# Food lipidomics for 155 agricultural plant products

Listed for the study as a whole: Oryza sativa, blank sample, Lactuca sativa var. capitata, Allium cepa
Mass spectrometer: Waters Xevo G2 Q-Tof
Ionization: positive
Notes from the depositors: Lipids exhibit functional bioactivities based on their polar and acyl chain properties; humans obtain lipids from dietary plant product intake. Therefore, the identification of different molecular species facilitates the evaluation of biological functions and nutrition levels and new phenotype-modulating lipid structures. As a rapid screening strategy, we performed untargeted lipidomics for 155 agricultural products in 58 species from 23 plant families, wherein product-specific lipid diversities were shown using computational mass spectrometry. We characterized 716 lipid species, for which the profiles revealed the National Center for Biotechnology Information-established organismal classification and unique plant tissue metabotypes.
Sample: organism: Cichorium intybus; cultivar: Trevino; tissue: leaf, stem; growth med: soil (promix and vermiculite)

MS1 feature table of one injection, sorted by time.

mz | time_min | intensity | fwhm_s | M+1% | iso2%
144.985 | 0.06 | 9.5e2 | 3 | - | -
147.931 | 0.11 | 8.7e2 | 2 | - | -
146.984 | 0.11 | 7.9e2 | 2 | - | -
190.961 | 0.12 | 5.1e2 | 4 | - | -
190.957 | 0.12 | 4.9e2 | 4 | - | -
188.959 | 0.12 | 6.7e2 | 5 | - | -
171.151 | 0.14 | 4.0e2 | 4 | - | -
155.978 | 0.15 | 3.7e2 | 3 | - | -
197.002 | 0.15 | 3.6e2 | 2 | - | -
170.127 | 0.15 | 5.8e2 | 4 | - | -
190.958 | 0.16 | 7.0e2 | 2 | - | -
149.933 | 0.19 | 7.6e2 | 5 | - | -
147.933 | 0.20 | 8.0e2 | 3 | - | -
188.958 | 0.20 | 7.3e2 | 4 | - | -
146.985 | 0.20 | 3.7e2 | 2 | - | -
197.002 | 0.20 | 3.5e2 | 2 | - | -
149.930 | 0.21 | 4.2e2 | 3 | - | -
170.131 | 0.23 | 6.4e2 | 1 | - | -
241.209 | 0.23 | 4.1e2 | 2 | - | -
190.956 | 0.23 | 4.0e2 | 3 | - | -
332.084 | 0.24 | 4.3e2 | 3 | - | -
521.083 | 0.25 | 1.3e3 | 3 | - | -
303.052 | 0.25 | 5.5e2 | 7 | - | -
184.084 | 0.25 | 4.8e2 | 3 | - | -
277.113 | 0.25 | 3.9e2 | 1 | - | -
389.172 | 0.25 | 3.9e2 | 2 | - | -
206.883 | 0.25 | 3.4e2 | 2 | - | -
484.137 | 0.26 | 6.7e2 | 3 | - | -
241.086 | 0.26 | 5.7e2 | 4 | - | -
429.121 | 0.26 | 4.7e2 | 1 | - | -
122.925 | 0.26 | 6.9e2 | 2 | - | -
139.916 | 0.26 | 6.7e2 | 2 | - | -
151.098 | 0.26 | 3.4e2 | 3 | - | -
204.932 | 0.26 | 3.4e2 | 2 | - | -
203.056 | 0.27 | 6.8e2 | 2 | - | -
219.027 | 0.27 | 6.8e2 | 4 | - | -
203.116 | 0.27 | 6.7e2 | 1 | - | -
233.076 | 0.27 | 5.5e2 | 3 | - | -
235.153 | 0.27 | 5.4e2 | 3 | - | -
115.041 | 0.27 | 4.7e2 | 1 | - | -
521.075 | 0.27 | 1.4e3 | 1 | - | -
138.057 | 0.27 | 1.4e3 | 3 | - | -
259.096 | 0.27 | 1.0e3 | 8 | - | -
501.148 | 0.27 | 7.2e2 | 2 | - | -
233.083 | 0.27 | 7.1e2 | 2 | - | -
449.106 | 0.27 | 4.6e2 | 2 | - | -
145.054 | 0.27 | 4.3e2 | 2 | - | -
180.090 | 0.27 | 3.5e2 | 3 | - | -
122.928 | 0.27 | 5.4e2 | 3 | - | -
130.161 | 0.27 | 3.4e2 | 2 | - | -
135.101 | 0.27 | 3.2e2 | 3 | - | -
183.187 | 0.28 | 8.7e2 | 4 | - | -
417.124 | 0.28 | 5.2e2 | 3 | - | -
428.130 | 0.28 | 5.2e2 | 2 | - | -
214.177 | 0.28 | 4.1e2 | 2 | - | -
170.069 | 0.28 | 3.8e2 | 5 | - | -
169.052 | 0.28 | 3.8e2 | 2 | - | -
413.155 | 0.28 | 6.6e2 | 3 | - | -
238.092 | 0.28 | 6.5e2 | 2 | - | -
501.159 | 0.28 | 6.2e2 | 4 | - | -
189.041 | 0.28 | 6.1e2 | 2 | - | -
295.096 | 0.28 | 5.7e2 | 3 | - | -
303.046 | 0.28 | 5.2e2 | 2 | - | -
195.123 | 0.28 | 5.1e2 | 2 | - | -
283.094 | 0.28 | 4.5e2 | 4 | - | -
217.072 | 0.28 | 4.2e2 | 3 | - | -
467.127 | 0.29 | 6.2e2 | 2 | - | -
412.215 | 0.29 | 5.5e2 | 4 | - | -
405.156 | 0.29 | 4.9e2 | 2 | - | -
138.061 | 0.29 | 4.5e2 | 3 | - | -
209.085 | 0.29 | 4.5e2 | 3 | - | -
484.145 | 0.29 | 4.2e2 | 4 | - | -
426.163 | 0.29 | 3.9e2 | 2 | - | -
191.140 | 0.29 | 3.2e2 | 3 | - | -
165.106 | 0.29 | 1.2e3 | 3 | - | -
333.099 | 0.29 | 8.2e2 | 4 | - | -
293.048 | 0.29 | 5.5e2 | 2 | - | -
145.051 | 0.29 | 4.9e2 | 3 | - | -
231.102 | 0.29 | 4.8e2 | 2 | - | -
292.055 | 0.29 | 4.8e2 | 2 | - | -
224.078 | 0.29 | 4.7e2 | 2 | - | -
409.169 | 0.30 | 9.5e2 | 2 | - | -
179.110 | 0.30 | 4.2e2 | 2 | - | -
485.139 | 0.30 | 3.8e2 | 2 | - | -
363.134 | 0.30 | 3.6e2 | 4 | - | -
243.107 | 0.30 | 3.2e2 | 3 | - | -
305.064 | 0.30 | 1.6e3 | 3 | - | -
425.156 | 0.30 | 1.4e3 | 5 | - | -
263.126 | 0.30 | 1.0e3 | 5 | - | -
375.153 | 0.30 | 7.6e2 | 2 | - | -
277.102 | 0.30 | 6.8e2 | 2 | - | -
381.081 | 0.30 | 6.4e2 | 4 | - | -
295.102 | 0.30 | 6.2e2 | 4 | - | -
343.125 | 0.30 | 5.0e2 | 4 | - | -
198.121 | 0.30 | 4.7e2 | 3 | - | -
307.085 | 0.30 | 4.2e2 | 2 | - | -
190.961 | 0.30 | 4.2e2 | 4 | - | -
185.117 | 0.30 | 3.9e2 | 4 | - | -
427.180 | 0.30 | 3.7e2 | 2 | - | -
225.117 | 0.30 | 3.6e2 | 3 | - | -
319.044 | 0.30 | 3.5e2 | 3 | - | -
411.145 | 0.31 | 1.4e3 | 5 | - | -
389.160 | 0.31 | 1.2e3 | 4 | - | -
433.145 | 0.31 | 9.7e2 | 3 | - | -
182.191 | 0.31 | 7.1e2 | 2 | - | -
489.209 | 0.31 | 6.4e2 | 4 | - | -
161.129 | 0.31 | 5.9e2 | 2 | - | -
235.158 | 0.31 | 4.2e2 | 2 | - | -
328.155 | 0.31 | 4.0e2 | 2 | - | -
231.088 | 0.31 | 3.6e2 | 2 | - | -
214.171 | 0.31 | 3.5e2 | 3 | - | -
269.116 | 0.31 | 1.3e3 | 2 | - | -
183.102 | 0.31 | 7.7e2 | 2 | - | -
203.126 | 0.31 | 7.0e2 | 5 | - | -
209.154 | 0.31 | 5.8e2 | 4 | - | -
179.105 | 0.31 | 5.0e2 | 2 | - | -
251.124 | 0.31 | 4.3e2 | 3 | - | -
214.154 | 0.31 | 3.8e2 | 4 | - | -
195.102 | 0.31 | 3.2e2 | 7 | - | -
487.195 | 0.32 | 6.7e2 | 2 | - | -
191.145 | 0.32 | 6.5e2 | 3 | - | -
200.070 | 0.32 | 6.4e2 | 4 | - | -
203.052 | 0.32 | 4.2e2 | 3 | - | -
279.127 | 0.32 | 3.6e2 | 3 | - | -
207.139 | 0.33 | 1.1e3 | 5 | - | -
267.156 | 0.33 | 1.1e3 | 3 | - | -
214.183 | 0.33 | 9.3e2 | 2 | - | -
209.081 | 0.33 | 4.7e2 | 2 | - | -
101.061 | 0.33 | 3.5e2 | 4 | - | -
221.120 | 0.33 | 3.4e2 | 2 | - | -
161.136 | 0.33 | 1.4e3 | 3 | - | -
357.140 | 0.33 | 9.4e2 | 2 | - | -
377.218 | 0.33 | 4.5e2 | 2 | - | -
473.230 | 0.33 | 4.0e2 | 2 | - | -
298.101 | 0.33 | 3.5e2 | 5 | - | -
241.148 | 0.34 | 4.8e2 | 4 | - | -
137.098 | 0.34 | 4.4e2 | 6 | - | -
167.106 | 0.34 | 4.2e2 | 2 | - | -
207.158 | 0.34 | 4.0e2 | 5 | - | -
433.238 | 0.34 | 3.4e2 | 2 | - | -
165.103 | 0.34 | 1.4e3 | 7 | - | -
247.126 | 0.34 | 6.9e2 | 1 | - | -
255.162 | 0.34 | 6.7e2 | 4 | - | -
198.149 | 0.34 | 6.1e2 | 4 | - | -
483.119 | 0.34 | 5.5e2 | 1 | - | -
265.145 | 0.34 | 5.3e2 | 4 | - | -
137.131 | 0.34 | 3.2e2 | 2 | - | -
147.118 | 0.34 | 3.2e2 | 10 | - | -
163.110 | 0.34 | 3.2e2 | 6 | - | -
269.170 | 0.35 | 1.4e3 | 1 | - | -
195.137 | 0.35 | 1.4e3 | 2 | - | -
163.136 | 0.35 | 5.7e2 | 4 | - | -
151.113 | 0.35 | 4.3e2 | 2 | - | -
237.149 | 0.35 | 3.6e2 | 2 | - | -
149.025 | 0.35 | 3.5e2 | 5 | - | -
307.188 | 0.35 | 3.4e2 | 2 | - | -
249.154 | 0.35 | 3.2e2 | 2 | - | -
171.150 | 0.35 | 9.0e2 | 6 | - | -
251.164 | 0.35 | 6.5e2 | 3 | - | -
180.150 | 0.35 | 6.4e2 | 2 | - | -
237.153 | 0.35 | 6.4e2 | 3 | - | -
177.129 | 0.35 | 5.8e2 | 2 | - | -
167.112 | 0.35 | 5.4e2 | 3 | - | -
144.982 | 0.35 | 4.6e2 | 4 | - | -
275.205 | 0.35 | 3.8e2 | 4 | - | -
239.126 | 0.35 | 3.5e2 | 5 | - | -
141.093 | 0.35 | 3.4e2 | 7 | - | -
269.178 | 0.35 | 1.1e3 | 3 | - | -
155.105 | 0.35 | 9.2e2 | 2 | - | -
169.125 | 0.35 | 5.8e2 | 2 | - | -
275.200 | 0.35 | 4.3e2 | 2 | - | -
133.106 | 0.35 | 3.7e2 | 3 | - | -
225.149 | 0.36 | 1.4e3 | 7 | - | -
253.180 | 0.36 | 7.3e2 | 5 | - | -
208.137 | 0.36 | 6.7e2 | 8 | - | -
197.002 | 0.36 | 4.6e2 | 7 | - | -
155.976 | 0.36 | 3.2e2 | 6 | - | -
247.063 | 0.37 | 7.0e2 | 4 | - | -
312.184 | 0.37 | 6.3e2 | 7 | - | -
293.212 | 0.37 | 3.7e2 | 7 | - | -
279.162 | 0.37 | 3.6e2 | 5 | - | -
211.133 | 0.38 | 1.4e3 | 4 | 20 | -
217.051 | 0.38 | 1.3e3 | 5 | - | -
226.150 | 0.38 | 6.5e2 | 4 | - | -
207.135 | 0.38 | 5.5e2 | 3 | - | -
165.127 | 0.38 | 4.7e2 | 8 | - | -
139.111 | 0.38 | 3.8e2 | 3 | - | -
237.188 | 0.38 | 3.3e2 | 6 | - | -
249.149 | 0.38 | 3.2e2 | 3 | - | -
291.196 | 0.39 | 8.4e2 | 3 | - | -
231.137 | 0.39 | 6.0e2 | 6 | - | -
226.183 | 0.39 | 5.4e2 | 4 | - | -
293.194 | 0.39 | 4.3e2 | 3 | - | -
190.954 | 0.39 | 4.2e2 | 8 | - | -
239.165 | 0.39 | 5.9e2 | 3 | - | -
208.132 | 0.39 | 4.9e2 | 6 | - | -
163.131 | 0.39 | 4.0e2 | 2 | - | -
231.143 | 0.40 | 8.5e2 | 4 | - | -
287.089 | 0.40 | 7.6e2 | 3 | - | -
178.125 | 0.40 | 4.4e2 | 5 | - | -
